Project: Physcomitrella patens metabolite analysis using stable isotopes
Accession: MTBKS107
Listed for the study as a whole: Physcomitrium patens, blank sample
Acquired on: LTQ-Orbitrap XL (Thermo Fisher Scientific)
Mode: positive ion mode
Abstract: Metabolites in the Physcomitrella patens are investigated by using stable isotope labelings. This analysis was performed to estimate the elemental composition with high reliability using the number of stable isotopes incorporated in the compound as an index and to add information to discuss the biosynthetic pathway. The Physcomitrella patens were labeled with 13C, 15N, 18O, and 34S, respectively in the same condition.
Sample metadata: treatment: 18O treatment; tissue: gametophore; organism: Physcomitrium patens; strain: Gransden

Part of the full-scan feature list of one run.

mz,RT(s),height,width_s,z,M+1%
171.149,991,1.3e5,20,-,-
474.173,991,1.1e5,8,1,20
284.207,991,8.4e4,10,1,9
239.149,991,6.3e4,10,-,-
256.175,991,6.0e4,10,-,-
312.165,991,3.7e4,18,1,12
493.214,993,9.0e4,8,1,22
141.959,993,8.7e4,14,-,-
514.215,993,7.3e4,8,-,-
522.182,993,4.2e4,8,-,-
516.219,993,3.8e4,8,-,-
353.144,995,1.2e5,14,1,17
370.171,995,7.4e4,17,1,14
365.108,995,7.0e4,11,1,12
410.166,995,3.2e4,11,-,-
249.061,995,2.3e4,12,-,-
460.054,995,2.0e4,11,-,-
398.202,997,6.7e4,12,1,16
367.124,997,4.0e4,10,-,-
412.181,997,3.7e4,10,-,-
341.206,997,2.0e4,10,-,-
215.662,1000,2.5e4,10,-,-
392.119,1000,2.1e4,10,-,-
954.368,1002,7.2e4,10,1,41
477.688,1002,4.0e4,10,-,-
428.213,1002,3.3e4,10,-,-
378.140,1002,2.3e4,8,-,-
350.135,1005,6.3e4,20,1,15
352.139,1005,3.9e4,20,-,-
325.149,1007,1.6e5,10,-,-
378.128,1007,1.6e5,10,1,14
468.171,1007,1.5e5,10,1,16
163.097,1007,1.5e5,10,-,-
210.551,1007,7.4e4,10,-,-
370.207,1007,5.8e4,10,-,-
404.155,1007,4.7e4,10,-,-
117.091,1007,3.3e4,10,-,-
425.074,1007,2.6e4,10,-,-
379.069,1007,2.5e4,10,-,-
406.160,1007,2.5e4,10,-,-
454.044,1007,2.1e4,10,-,-
424.066,1007,2.0e4,10,-,-
353.144,1010,4.0e4,17,-,-
396.187,1010,2.1e4,20,-,-
298.097,1012,1.5e5,10,1,10
281.099,1012,2.4e4,10,-,-
414.161,1015,3.6e4,15,1,20
454.156,1015,2.6e4,10,-,-
412.182,1017,1.1e5,10,-,-
243.686,1017,4.4e4,7,2,20
288.192,1017,3.9e4,17,1,13
486.365,1017,2.1e4,7,-,-
173.136,1020,2.2e4,10,-,-
448.194,1022,6.8e4,9,-,-
450.198,1022,3.4e4,9,-,-
416.374,1022,2.4e4,261,-,-
158.003,1024,1.4e5,206,-,-
312.165,1024,6.4e4,12,-,-
445.134,1024,4.1e4,9,-,-
462.161,1024,3.4e4,9,-,-
274.176,1024,3.0e4,9,-,-
447.138,1024,2.9e4,9,-,-
464.165,1024,2.4e4,9,-,-
309.097,1024,2.2e4,12,-,-
133.086,1024,2.2e4,14,-,-
420.085,1027,7.3e4,12,1,16
436.342,1027,7.3e4,259,-,-
326.069,1027,3.7e4,12,-,-
349.113,1029,1.2e5,9,1,14
418.080,1029,7.9e4,12,1,16
421.043,1029,7.4e4,9,1,11
422.089,1029,4.3e4,14,1,14
324.165,1029,2.8e4,9,-,-
231.050,1029,2.7e4,12,-,-
420.035,1029,2.3e4,9,-,-
249.061,1029,2.1e4,9,-,-
424.093,1029,2.0e4,9,-,-
343.102,1034,7.2e4,9,-,-
345.107,1034,3.6e4,9,-,-
181.050,1034,3.4e4,9,-,-
443.027,1034,2.9e4,9,-,-
326.145,1034,2.8e4,9,-,-
513.229,1040,1.4e5,8,-,-
458.248,1040,6.9e4,14,1,21
522.091,1040,6.7e4,8,-,-
456.244,1040,4.9e4,12,1,19
485.198,1040,4.1e4,8,-,-
261.549,1040,3.8e4,8,-,-
220.118,1040,2.7e4,8,-,-
350.135,1040,2.6e4,10,-,-
521.083,1040,2.2e4,8,-,-
430.217,1042,1.6e5,14,1,18
428.213,1042,1.3e5,14,1,20
187.651,1042,1.2e5,8,2,25
373.309,1042,7.3e4,9,1,24
247.165,1042,7.2e4,9,-,-
432.221,1042,5.7e4,14,1,19
395.180,1042,5.3e4,14,1,17
373.278,1042,3.3e4,9,-,-
374.308,1042,2.7e4,9,-,-
